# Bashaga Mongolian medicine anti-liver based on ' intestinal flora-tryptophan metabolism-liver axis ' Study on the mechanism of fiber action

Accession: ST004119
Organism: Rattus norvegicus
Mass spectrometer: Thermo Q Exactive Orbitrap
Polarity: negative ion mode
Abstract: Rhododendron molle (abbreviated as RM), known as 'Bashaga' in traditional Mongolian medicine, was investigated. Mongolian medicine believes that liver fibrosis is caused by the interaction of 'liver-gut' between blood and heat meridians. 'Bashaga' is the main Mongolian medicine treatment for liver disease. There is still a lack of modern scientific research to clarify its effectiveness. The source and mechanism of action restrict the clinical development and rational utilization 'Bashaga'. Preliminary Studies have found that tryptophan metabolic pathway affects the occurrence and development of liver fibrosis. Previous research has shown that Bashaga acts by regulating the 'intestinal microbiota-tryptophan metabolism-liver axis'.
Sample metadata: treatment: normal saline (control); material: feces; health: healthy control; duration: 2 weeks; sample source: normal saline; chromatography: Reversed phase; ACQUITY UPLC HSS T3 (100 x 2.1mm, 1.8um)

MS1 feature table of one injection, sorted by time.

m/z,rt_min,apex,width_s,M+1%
598.3298,5.35,1.4e4,15,-
631.3267,5.39,3.8e5,9,44
680.3276,5.39,2.8e5,9,-
721.4293,5.39,2.8e5,17,41
313.2385,5.39,2.2e5,13,-
459.1791,5.39,2.1e5,9,-
921.4846,5.39,1.9e5,9,36
477.3220,5.39,1.3e5,24,-
487.1739,5.39,8.6e4,11,-
553.3199,5.39,5.4e4,17,-
659.3183,5.39,5.1e4,20,29
241.7578,5.39,4.5e4,26,-
285.2070,5.39,4.0e4,22,-
268.7790,5.39,3.9e4,28,-
397.2595,5.39,3.1e4,54,-
329.0282,5.39,3.0e4,28,-
243.7550,5.39,2.9e4,48,-
188.8607,5.39,2.7e4,26,-
695.2744,5.42,2.6e5,9,-
593.1300,5.42,2.3e5,11,34
407.2108,5.42,2.0e5,11,-
649.2689,5.42,1.9e5,9,-
403.2490,5.42,4.2e4,13,-
451.3067,5.42,2.0e4,15,-
188.9412,5.42,1.3e4,35,-
357.2287,5.42,1.1e4,20,-
375.1942,5.46,8.0e4,7,-
494.3206,5.46,2.8e4,17,-
357.2650,5.46,2.8e4,15,-
309.2071,5.50,1.2e5,13,-
549.2527,5.50,7.5e4,13,-
315.2177,5.50,5.1e4,9,-
243.1963,5.50,2.6e4,54,-
146.9404,5.50,2.5e4,26,-
507.3691,5.50,2.4e4,15,-
585.4010,5.50,2.3e4,17,-
309.1708,5.53,4.4e5,9,24
407.2804,5.53,2.3e5,13,-
519.2787,5.53,1.2e5,9,-
489.3588,5.53,7.1e4,9,-
451.2160,5.53,5.3e4,11,-
513.2885,5.53,3.5e4,13,-
379.2489,5.53,2.8e4,26,-
148.9417,5.53,2.1e4,17,-
138.9057,5.53,2.0e4,13,-
236.1051,5.57,3.7e5,9,-
221.1543,5.57,1.9e5,7,-
365.2332,5.57,8.4e4,13,-
891.4737,5.57,6.8e4,9,-
529.2420,5.57,6.6e4,13,-
552.1895,5.57,6.0e4,13,-
525.2881,5.57,4.9e4,15,-
475.3432,5.57,3.7e4,28,-
379.2143,5.57,2.9e4,15,-
477.3582,5.57,1.9e4,11,-
535.1999,5.61,4.2e5,13,29
457.2574,5.61,2.7e5,15,-
279.1602,5.61,9.9e4,9,-
487.3428,5.61,9.3e4,13,-
550.1111,5.61,9.3e4,13,-
251.2014,5.61,9.0e4,13,-
552.1082,5.61,8.0e4,15,-
463.3434,5.61,7.3e4,15,42
681.1295,5.61,5.3e4,9,-
485.2922,5.61,5.2e4,9,-
603.1872,5.61,4.0e4,9,-
533.2041,5.61,3.4e4,9,-
261.1495,5.61,3.2e4,9,-
523.3635,5.61,3.0e4,11,-
328.2211,5.61,2.9e4,22,-
553.3388,5.61,2.6e4,24,-
102.9475,5.64,4.2e5,98,-
311.2229,5.64,3.7e5,13,-
405.1951,5.64,5.7e4,11,-
349.2022,5.64,3.7e4,11,-
192.9320,5.64,2.3e4,24,-
395.2436,5.64,2.0e4,17,-
387.2542,5.68,2.1e5,9,-
438.1031,5.68,1.0e5,7,-
487.3065,5.68,8.0e4,13,-
361.2054,5.68,6.0e4,17,-
381.2268,5.68,5.1e4,9,-
386.2914,5.68,5.1e4,15,-
349.2386,5.68,5.0e4,9,-
513.3431,5.68,4.7e4,17,-
443.2802,5.68,4.4e4,52,-
485.3271,5.72,2.9e5,9,-
371.1535,5.72,1.6e5,9,-
497.3486,5.72,1.5e5,20,-
482.2871,5.72,1.3e5,13,-
363.2542,5.72,6.1e4,9,-
325.1657,5.72,5.0e4,22,-
207.1385,5.72,4.8e4,15,-
355.2488,5.72,4.0e4,17,-
529.2836,5.72,3.8e4,15,-
155.8960,5.72,2.3e4,13,-
319.1915,5.72,2.3e4,13,-
466.3252,5.72,2.3e4,11,-
383.2432,5.72,1.7e4,11,-
495.2786,5.75,1.8e5,15,36
539.3048,5.75,8.5e4,13,26
293.2123,5.75,6.1e4,15,-
123.0075,5.75,3.7e4,85,-
351.1842,5.75,3.6e4,13,-
570.3543,5.75,3.6e4,9,-
169.8866,5.75,2.4e4,20,-
425.2006,5.75,2.2e4,17,-
132.0555,5.75,2.0e4,20,-
437.2910,5.79,3.5e5,15,25
216.0126,5.79,1.1e5,288,-
537.2154,5.79,6.9e4,13,-
163.0027,5.79,3.3e4,37,-
138.0185,5.79,2.8e4,46,-
144.0444,5.79,2.4e4,11,-
115.0388,5.79,1.9e4,70,-
407.2441,5.79,1.7e4,22,-
339.1998,5.83,3.6e5,91,23
449.3274,5.83,2.9e5,22,33
115.9194,5.83,2.3e5,15,-
495.3329,5.83,1.5e5,15,36
470.0124,5.83,1.4e5,9,-
505.3536,5.83,1.2e5,11,42
472.0095,5.83,1.0e5,9,-
423.1876,5.83,9.1e4,11,-
211.1334,5.83,8.8e4,22,-
461.3277,5.83,8.1e4,35,-
551.2605,5.83,7.4e4,17,-
568.2500,5.83,6.3e4,17,-
259.1914,5.83,4.5e4,13,-
281.1759,5.83,3.6e4,11,-
179.9355,5.83,2.8e4,61,-
527.2659,5.83,2.5e4,24,-
270.7783,5.83,2.5e4,17,-
549.2523,5.83,2.4e4,9,-
543.2982,5.83,2.0e4,24,-
184.9015,5.83,2.0e4,15,-
193.8149,5.86,3.9e5,120,-
491.2102,5.86,2.4e5,13,27
487.1740,5.86,2.2e5,9,-
541.3148,5.86,1.7e5,9,-
459.2734,5.86,1.4e5,20,35
573.2519,5.86,1.3e5,9,-
600.1881,5.86,9.9e4,11,-
621.4003,5.86,9.7e4,9,-
583.1974,5.86,8.7e4,15,-
417.2283,5.86,8.1e4,13,-
474.2629,5.86,8.0e4,9,-
534.1923,5.86,7.4e4,9,-
552.1274,5.86,7.1e4,7,-
629.3301,5.86,7.1e4,17,-
637.1396,5.86,7.0e4,7,-
345.2105,5.86,5.8e4,9,-
357.2647,5.86,4.4e4,17,-
516.1501,5.86,4.4e4,11,-
743.3337,5.86,4.0e4,9,-
197.7979,5.86,3.8e4,37,-
539.2681,5.86,3.8e4,11,-
123.8934,5.86,3.0e4,11,-
216.8841,5.86,1.6e4,41,-
112.0028,5.86,1.5e4,28,-
128.0341,5.86,1.2e4,17,-
671.3486,5.86,1.1e4,11,-
106.0398,5.90,2.3e5,20,-
509.2239,5.90,1.5e5,11,-
492.2344,5.90,1.3e5,11,-
468.2735,5.90,1.3e5,11,-
524.1718,5.90,1.3e5,13,-
487.3436,5.90,1.1e5,11,29
109.0394,5.90,7.3e4,20,-
195.8010,5.90,3.2e4,35,-
449.2913,5.90,2.7e4,11,-
377.2336,5.93,2.2e4,20,-
369.8430,5.93,2.2e4,22,-
551.3042,5.93,2.0e4,24,-
320.8862,5.97,9.3e4,91,-
537.3435,5.97,7.2e4,13,-
280.8688,5.97,4.9e4,61,-
341.2333,5.97,4.6e4,15,-
952.5965,5.97,3.3e4,11,-
188.9120,5.97,3.3e4,17,-
535.3640,5.97,3.1e4,41,-
551.3589,5.97,2.7e4,28,-
337.8765,5.97,2.6e4,35,-
507.2773,5.97,2.5e4,7,-
433.2960,5.97,2.3e4,15,-
162.8925,5.97,1.1e4,22,-
174.9552,6.01,4.0e5,177,-
436.2469,6.01,3.4e5,11,-
485.3274,6.01,2.7e5,9,43
389.2005,6.01,1.9e5,11,-
225.9262,6.01,9.4e4,91,-
521.3481,6.01,7.4e4,11,-
333.2073,6.01,4.6e4,13,-
533.3481,6.01,2.7e4,22,-
467.3005,6.01,2.2e4,50,-
630.3327,6.01,2.2e4,13,-
280.9829,6.01,2.0e4,20,-
210.9494,6.01,1.0e4,15,-
453.2318,6.04,3.0e5,11,27
242.8997,6.04,9.5e4,81,-
